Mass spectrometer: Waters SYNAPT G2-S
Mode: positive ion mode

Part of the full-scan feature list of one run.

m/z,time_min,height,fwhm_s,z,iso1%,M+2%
288.086,12.85,5.4e2,37,-,-,-
171.149,12.87,2.7e3,31,-,-,-
115.710,12.87,1.2e3,8,-,-,-
114.073,12.87,9.4e2,23,-,-,-
114.128,12.87,7.3e2,12,-,-,-
182.614,12.87,5.4e2,5,-,-,-
114.096,12.89,9.4e2,22,-,-,-
115.404,12.89,8.4e2,12,-,-,-
114.239,12.89,6.1e2,9,-,-,-
115.439,12.89,5.9e2,9,-,-,-
115.850,12.90,1.1e3,15,-,-,-
189.177,12.90,6.7e2,16,-,-,-
115.219,12.90,5.6e2,18,-,-,-
117.101,12.93,8.9e2,21,-,-,-
189.180,12.93,8.9e2,36,-,-,-
136.931,12.93,6.4e2,62,-,-,-
182.890,12.93,5.9e2,14,-,-,-
182.651,12.93,5.5e2,12,-,-,-
180.540,12.93,5.5e2,12,-,-,-
666.583,12.93,5.4e2,46,-,-,-
182.720,12.95,8.3e2,7,-,-,-
115.330,12.95,6.7e2,12,-,-,-
114.137,12.97,9.2e2,13,-,-,-
834.231,12.97,7.6e2,17,-,-,-
115.897,12.97,6.0e2,15,-,-,-
182.855,12.97,5.6e2,9,-,-,-
115.785,13.00,1.1e3,8,-,-,-
182.190,13.00,6.8e2,17,-,-,-
638.300,13.00,6.2e2,36,-,-,-
120.760,13.00,5.6e2,8,-,-,-
299.109,13.02,2.3e3,67,-,-,-
100.075,13.02,1.5e3,29,-,-,-
114.068,13.02,1.3e3,8,-,-,-
182.780,13.02,7.8e2,15,-,-,-
115.123,13.02,7.3e2,10,-,-,-
471.181,13.02,6.4e2,59,-,-,-
446.133,13.02,6.3e2,24,-,-,-
182.224,13.02,5.6e2,8,-,-,-
359.123,13.03,1.1e3,27,-,-,-
115.764,13.03,9.3e2,24,-,-,-
115.728,13.03,8.4e2,11,-,-,-
115.888,13.03,8.0e2,8,-,-,-
115.777,13.03,7.9e2,14,-,-,-
402.096,13.03,7.3e2,46,-,-,-
114.108,13.03,6.2e2,4,-,-,-
724.336,13.03,6.0e2,14,-,-,-
687.196,13.05,7.1e2,24,-,-,-
115.902,13.05,6.2e2,6,-,-,-
213.071,13.05,6.0e2,14,-,-,-
430.159,13.05,5.5e2,32,-,-,-
126.055,13.07,5.2e2,8,-,-,-
426.736,13.09,1.4e3,15,2,69,-
182.750,13.09,7.7e2,20,-,-,-
114.018,13.09,5.9e2,11,-,-,-
115.842,13.10,9.3e2,4,-,-,-
115.686,13.10,9.1e2,9,-,-,-
114.061,13.10,7.4e2,7,-,-,-
401.119,13.12,1.3e3,61,-,-,-
115.679,13.12,7.7e2,9,-,-,-
115.656,13.12,6.5e2,9,-,-,-
289.070,13.12,6.2e2,43,-,-,-
189.203,13.12,5.2e2,6,-,-,-
115.717,13.14,1.4e3,10,-,-,-
833.242,13.14,8.6e2,21,-,-,-
231.065,13.14,6.8e2,40,-,-,-
120.670,13.14,6.5e2,14,-,-,-
226.179,13.14,5.6e2,9,-,-,-
386.123,13.15,6.2e2,26,-,-,-
115.282,13.15,6.2e2,29,-,-,-
659.230,13.15,5.7e2,12,-,-,-
810.370,13.15,5.5e2,19,-,-,-
114.234,13.17,7.6e2,8,-,-,-
514.529,13.20,6.2e2,12,-,-,-
182.080,13.23,7.6e2,9,-,-,-
182.678,13.23,6.0e2,9,-,-,-
759.229,13.23,5.4e2,11,-,-,-
115.377,13.25,6.3e2,13,-,-,-
359.124,13.30,7.8e2,30,-,-,-
610.181,13.32,1.3e3,26,-,-,-
115.825,13.34,5.5e2,12,-,-,-
120.633,13.41,9.0e2,8,-,-,-
182.670,13.41,5.7e2,8,-,-,-
115.845,13.44,5.5e2,16,-,-,-
115.744,13.47,5.4e2,8,-,-,-
115.683,13.49,6.9e2,15,-,-,-
115.739,13.52,6.4e2,15,-,-,-
182.754,13.54,5.5e2,7,-,-,-
557.217,13.55,5.6e2,29,-,-,-
573.192,13.64,6.4e2,24,-,-,-
115.274,13.64,5.8e2,8,-,-,-
236.148,13.74,8.5e2,22,-,-,-
252.143,13.75,1.7e3,22,-,-,-
136.061,13.79,6.7e2,27,-,-,-
388.393,13.86,6.3e2,26,-,-,-
613.186,13.87,5.8e2,15,-,-,-
764.638,13.93,1.0e3,15,1,41,-
792.671,13.94,7.0e2,26,1,28,-
779.148,14.01,9.0e2,11,1,59,50
764.215,14.02,5.3e2,12,-,-,-
799.245,14.04,6.1e2,11,1,82,-
182.190,14.06,6.5e2,25,-,-,-
542.563,14.23,9.6e2,16,-,-,-
282.051,14.25,6.8e2,37,-,-,-
357.065,14.27,7.6e2,28,-,-,-
429.087,14.31,9.5e2,54,-,-,-
341.017,14.33,1.8e3,49,1,30,-
355.069,14.34,2.6e3,224,-,-,-
415.034,14.34,1.5e3,113,-,-,-
666.577,14.36,7.3e2,10,1,56,-
268.978,14.36,5.8e2,37,-,-,-
326.962,14.38,7.3e2,9,-,-,-
570.594,14.39,1.7e3,27,1,53,-
326.965,14.39,9.4e2,31,-,-,-
796.731,14.39,8.1e2,9,-,-,-
281.050,14.41,2.4e3,87,-,-,-
416.035,14.41,6.7e2,26,-,-,-
792.706,14.41,5.4e2,10,-,-,-
810.749,14.43,7.1e2,19,-,-,-
356.069,14.45,9.5e2,27,-,-,-
820.736,14.45,6.6e2,22,-,-,-
808.737,14.46,8.9e2,18,1,62,-
523.599,14.46,7.0e2,19,1,33,-
207.032,14.46,7.0e2,35,-,-,-
782.720,14.46,6.7e2,18,1,51,-
266.998,14.48,7.5e2,39,1,22,-
814.605,14.48,5.3e2,24,-,-,-
834.746,14.50,5.3e2,14,-,-,-
221.084,14.51,5.7e2,11,-,-,-
794.717,14.51,5.6e2,27,-,-,-
768.705,14.51,5.6e2,20,-,-,-
834.755,14.51,5.3e2,24,-,-,-
691.595,14.54,1.5e3,57,1,47,-
822.751,14.54,9.7e2,18,1,55,-
848.769,14.54,8.2e2,20,-,-,-
796.737,14.54,8.2e2,13,1,59,-
810.754,14.54,7.4e2,19,1,59,-
794.726,14.54,5.3e2,16,-,-,-
430.089,14.56,5.8e2,11,-,-,-
651.565,14.58,6.7e2,35,-,-,-
836.766,14.58,6.5e2,31,-,-,-
356.071,14.59,7.1e2,10,-,-,-
400.982,14.59,5.5e2,19,1,44,-
667.585,14.59,5.5e2,11,-,-,-
522.595,14.61,1.6e3,31,-,-,-
824.766,14.63,7.3e2,28,-,-,-
221.083,14.66,5.8e2,3,-,-,-
792.675,14.68,5.5e2,16,-,-,-
780.146,14.71,6.0e2,11,1,64,-
666.583,14.81,1.5e3,55,-,-,-
781.144,14.90,5.7e2,29,-,-,-
552.633,14.95,1.1e3,41,-,-,-
707.589,14.97,5.2e2,7,-,-,-
339.372,15.08,1.3e3,48,-,-,-
124.086,15.08,6.3e2,21,-,-,-
578.656,15.08,5.9e2,28,1,55,-
530.526,15.10,5.4e2,31,-,-,-
614.183,15.11,7.7e2,10,-,-,-
230.249,15.15,6.6e2,11,-,-,-
194.153,15.17,8.1e2,24,-,-,-
423.197,15.20,1.3e3,145,1,34,-
681.574,15.20,1.1e3,19,1,45,-
149.025,15.20,6.8e2,19,-,-,-
516.538,15.20,6.7e2,45,-,-,-
614.177,15.22,8.9e2,51,-,-,-
258.278,15.23,5.4e2,19,-,-,-
221.083,15.29,5.4e2,24,-,-,-
792.666,15.32,7.4e2,35,1,61,-
297.145,15.32,6.2e2,12,-,-,-
528.512,15.35,5.9e2,19,1,39,-
666.588,15.54,6.9e2,14,-,-,-
792.671,15.54,5.7e2,8,1,40,-
706.132,15.55,7.4e2,15,-,-,-
133.063,15.64,5.3e2,45,-,-,-
614.177,15.77,9.5e2,27,-,-,-
460.479,15.79,5.4e2,10,-,-,-
537.165,15.82,1.2e3,14,-,-,-
530.526,15.82,5.3e2,27,-,-,-
681.568,15.97,5.3e2,11,-,-,-
265.115,16.04,6.9e2,44,-,-,-
706.133,16.06,6.4e2,11,-,-,-
836.237,16.11,1.6e3,22,-,-,-
689.196,16.16,8.0e2,69,-,-,-
265.117,16.16,6.1e2,8,-,-,-
706.128,16.22,6.2e2,41,-,-,-
226.180,16.24,7.6e2,26,1,22,-
460.476,16.28,7.1e2,34,-,-,-
780.159,16.28,5.5e2,7,-,-,-
401.215,16.42,7.9e2,100,-,-,-
763.215,16.46,1.0e3,32,-,-,-
150.112,16.48,9.7e2,108,-,-,-
528.511,16.56,7.3e2,76,-,-,-
429.089,16.61,6.4e2,12,-,-,-
169.133,16.63,8.5e2,61,-,-,-
389.395,16.63,6.5e2,32,-,-,-
335.341,16.66,5.4e2,18,-,-,-
348.324,16.66,5.3e2,91,-,-,-
258.279,16.73,6.4e2,83,-,-,-
666.587,16.78,7.5e2,13,-,-,-
402.408,16.80,9.0e2,81,-,-,-
762.216,16.83,2.4e3,130,-,-,-
691.598,16.83,5.4e2,15,-,-,-
707.127,16.85,9.0e2,43,-,-,-
792.669,16.85,5.7e2,21,-,-,-
429.084,16.86,6.0e2,7,-,-,-
666.582,16.92,8.5e2,37,-,-,-
312.155,16.96,5.3e2,40,-,-,-
230.247,16.98,1.2e3,104,-,-,-
681.574,16.98,7.4e2,7,-,-,-
240.231,16.98,5.6e2,33,-,-,-
226.180,17.00,1.1e3,55,-,-,-
265.115,17.00,1.0e3,30,-,-,-
124.087,17.00,1.0e3,70,-,-,-
389.395,17.00,6.4e2,28,-,-,-
423.162,17.00,5.4e2,37,-,-,-
269.302,17.01,1.0e3,37,-,-,-
182.190,17.03,1.6e3,117,-,-,-
282.050,17.03,8.1e2,51,-,-,-
691.594,17.03,7.5e2,21,1,55,-
422.470,17.03,5.9e2,86,-,-,-
613.180,17.05,2.8e3,81,-,-,-
519.136,17.06,5.7e2,28,-,-,-
389.094,17.06,5.5e2,18,-,-,-
304.060,17.06,5.4e2,38,-,-,-
352.125,17.08,6.8e2,58,-,-,-
522.595,17.08,6.1e2,62,-,-,-
281.089,17.10,2.8e3,53,-,-,-
538.161,17.10,1.6e3,116,1,34,-
516.539,17.12,9.1e2,75,-,-,-
503.106,17.12,8.8e2,47,-,-,-
530.527,17.12,8.1e2,14,-,-,-
571.598,17.12,5.3e2,17,-,-,-
130.159,17.13,1.5e3,48,-,-,-
357.066,17.13,6.9e2,26,-,-,-
266.999,17.13,6.7e2,7,-,-,-
139.914,17.13,6.3e2,81,-,-,-
375.097,17.15,1.3e3,40,-,-,-
350.110,17.15,1.3e3,45,-,-,-
241.271,17.15,1.1e3,143,-,-,-
689.205,17.15,5.7e2,9,-,-,-
149.025,17.15,5.2e2,35,-,-,-
614.178,17.17,1.1e3,80,-,-,-
392.245,17.17,8.2e2,31,-,-,-
212.236,17.17,5.8e2,19,-,-,-
460.477,17.18,7.6e2,20,-,-,-
403.108,17.18,5.4e2,25,-,-,-
402.096,17.20,1.4e3,21,-,-,-
114.893,17.20,5.8e2,25,-,-,-
689.195,17.23,5.8e2,39,-,-,-
537.163,17.25,2.0e3,90,-,-,-
209.153,17.25,7.4e2,37,-,-,-
226.107,17.26,8.8e2,35,-,-,-
366.409,17.28,5.5e2,31,1,34,-
402.097,17.32,1.2e3,19,-,-,-
171.149,17.33,6.6e2,38,-,-,-
708.127,17.37,8.3e2,31,1,47,-
403.104,17.38,7.0e2,14,-,-,-
111.091,17.40,8.0e2,33,-,-,-
666.591,17.40,6.9e2,17,-,-,-
632.116,17.42,7.9e2,8,-,-,-
170.129,17.47,5.9e2,28,-,-,-
681.571,17.50,6.0e2,9,-,-,-
258.277,17.53,6.1e2,21,-,-,-
614.180,17.62,1.2e3,10,-,-,-
688.206,17.62,8.5e2,7,-,-,-
800.246,17.64,2.2e3,49,-,-,-
375.097,17.64,9.3e2,20,-,-,-
160.901,17.65,1.0e3,82,-,-,-
781.152,17.65,9.0e2,10,-,-,-
802.245,17.70,1.0e3,24,-,-,-
429.087,17.72,5.7e2,40,-,-,-
799.245,17.77,2.7e3,186,-,-,-
530.522,17.77,5.7e2,6,-,-,-
181.169,17.77,5.3e2,36,-,-,-
124.087,17.78,7.0e2,27,-,-,-
633.114,17.78,5.5e2,5,-,-,-
632.116,17.82,6.2e2,6,-,-,-
178.873,17.85,9.0e2,44,-,-,-
801.244,17.89,1.7e3,86,-,-,-
488.508,17.99,5.9e2,15,-,-,-
632.111,18.07,1.2e3,26,-,-,-
688.191,18.07,9.2e2,15,1,49,-
356.065,18.07,5.5e2,9,-,-,-
707.131,18.16,1.9e3,13,-,-,-
762.229,18.16,5.7e2,6,-,-,-
633.108,18.17,8.9e2,50,1,52,-
346.345,18.19,5.4e2,8,-,-,-
783.144,18.21,7.6e2,6,-,-,-
143.030,18.24,7.9e2,19,-,-,-
171.149,18.24,6.0e2,25,-,-,-
802.252,18.26,5.4e2,10,-,-,-
472.447,18.30,5.4e2,10,-,-,-
707.127,18.32,2.3e3,75,-,-,-
631.110,18.32,1.8e3,59,-,-,-
114.893,18.32,8.8e2,56,-,-,-
530.528,18.32,6.2e2,28,-,-,-
112.895,18.37,1.6e3,77,-,-,-
836.240,18.37,7.4e2,7,-,-,-
709.124,18.39,5.6e2,22,-,-,-
708.127,18.41,1.2e3,36,1,35,-
632.111,18.41,9.3e2,27,-,-,-
356.069,18.41,5.6e2,32,-,-,-
708.130,18.42,1.1e3,17,1,39,-
366.408,18.44,5.4e2,32,-,-,-
538.155,18.46,5.4e2,15,-,-,-
392.242,18.46,5.4e2,20,-,-,-
706.129,18.48,2.4e3,84,-,-,-
781.146,18.48,2.3e3,65,1,48,-
688.201,18.48,9.6e2,19,-,-,-
164.971,18.49,5.4e2,33,-,-,-
614.177,18.51,6.6e2,37,-,-,-
125.024,18.54,6.8e2,18,-,-,-
133.063,18.57,6.2e2,8,-,-,-
709.123,18.57,5.3e2,24,1,49,-
800.256,18.64,1.0e3,6,-,-,-
762.224,18.74,6.4e2,11,-,-,-
688.188,18.76,5.2e2,5,-,-,-
144.031,18.78,5.5e2,41,-,-,-
439.171,18.84,1.7e3,73,-,-,-
278.952,18.84,5.6e2,26,-,-,-
294.928,18.86,7.5e2,30,-,-,-
633.113,18.88,6.5e2,7,-,-,-
225.008,18.91,6.5e2,25,-,-,-
124.087,18.96,6.7e2,10,-,-,-
632.113,19.00,5.8e2,30,-,-,-
762.215,19.01,1.1e3,56,1,47,-
125.026,19.11,7.3e2,8,-,-,-
260.956,19.11,6.8e2,34,-,-,-
402.407,19.13,7.8e2,56,-,-,-
126.021,19.13,7.7e2,43,-,-,-
142.034,19.14,2.3e3,77,-,-,-
800.245,19.14,1.8e3,164,-,-,-
762.216,19.16,1.3e3,32,-,-,-
415.034,19.16,7.8e2,33,-,-,-
436.940,19.16,6.6e2,6,-,-,-
116.986,19.16,5.2e2,12,-,-,-
242.984,19.18,9.5e2,39,-,-,-
530.526,19.20,5.8e2,50,-,-,-
322.988,19.20,5.4e2,39,-,-,-
725.226,19.20,5.4e2,22,-,-,-
214.953,19.21,9.5e2,44,-,-,-
102.968,19.21,7.4e2,57,-,-,-
614.179,19.21,6.7e2,21,-,-,-
398.973,19.21,5.6e2,16,-,-,-
708.128,19.26,7.3e2,35,-,-,-
801.244,19.30,1.6e3,60,-,-,-
247.030,19.35,9.0e2,48,-,-,-
125.025,19.35,8.3e2,37,-,-,-
423.196,19.35,7.0e2,17,-,-,-
143.030,19.38,1.6e3,40,-,-,-
144.032,19.38,6.4e2,31,-,-,-
782.138,19.38,5.3e2,8,-,-,-
338.966,19.40,1.4e3,51,-,-,-
530.528,19.53,6.1e2,11,-,-,-
307.060,19.55,5.8e2,9,-,-,-
126.022,19.57,6.4e2,15,-,-,-
329.033,19.57,5.5e2,20,-,-,-
707.117,19.58,5.6e2,6,-,-,-
398.973,19.60,5.4e2,12,-,-,-
414.952,19.65,1.0e3,57,-,-,-
762.227,19.65,8.2e2,11,-,-,-
401.215,19.66,5.3e2,19,-,-,-
341.019,19.68,7.5e2,8,-,-,-
194.153,19.70,6.4e2,17,-,-,-
538.165,19.75,6.0e2,19,-,-,-
528.507,19.85,6.1e2,11,-,-,-
338.966,19.92,1.4e3,58,-,-,-
530.526,19.93,6.8e2,15,1,41,-
708.128,20.04,6.0e2,30,-,-,-
363.371,20.14,5.2e2,11,-,-,-
102.968,20.18,6.8e2,57,-,-,-
781.157,20.18,5.4e2,9,-,-,-
159.007,20.20,2.0e3,140,-,-,-
307.051,20.24,6.3e2,38,-,-,-
516.542,20.30,5.6e2,6,-,-,-
171.149,20.30,5.6e2,33,-,-,-
528.510,20.41,5.3e2,31,-,-,-
836.245,20.45,8.9e2,4,-,-,-
613.180,20.47,1.3e3,175,-,-,-
204.983,20.47,8.2e2,49,-,-,-
665.579,20.47,5.5e2,11,-,-,-
706.130,20.52,1.2e3,75,-,-,-
423.197,20.54,8.1e2,25,-,-,-
169.133,20.54,5.9e2,26,-,-,-
226.180,20.56,6.5e2,23,-,-,-
837.232,20.56,5.7e2,15,-,-,-
613.187,20.61,8.1e2,8,-,-,-
214.954,20.64,6.1e2,21,-,-,-
429.087,20.64,5.2e2,13,-,-,-
801.244,20.66,1.5e3,34,-,-,-
414.951,20.66,6.3e2,19,-,-,-
707.127,20.68,1.1e3,75,-,-,-
530.526,20.68,6.4e2,26,-,-,-
281.089,20.69,1.2e3,45,-,-,-
570.595,20.69,6.3e2,8,1,45,-
836.241,20.76,6.5e2,5,-,-,-
706.129,20.86,1.3e3,113,-,-,-
780.148,20.88,1.3e3,62,-,-,-
124.087,20.89,5.7e2,93,-,-,-
782.143,20.99,7.3e2,15,-,-,-
528.510,20.99,5.7e2,20,-,-,-
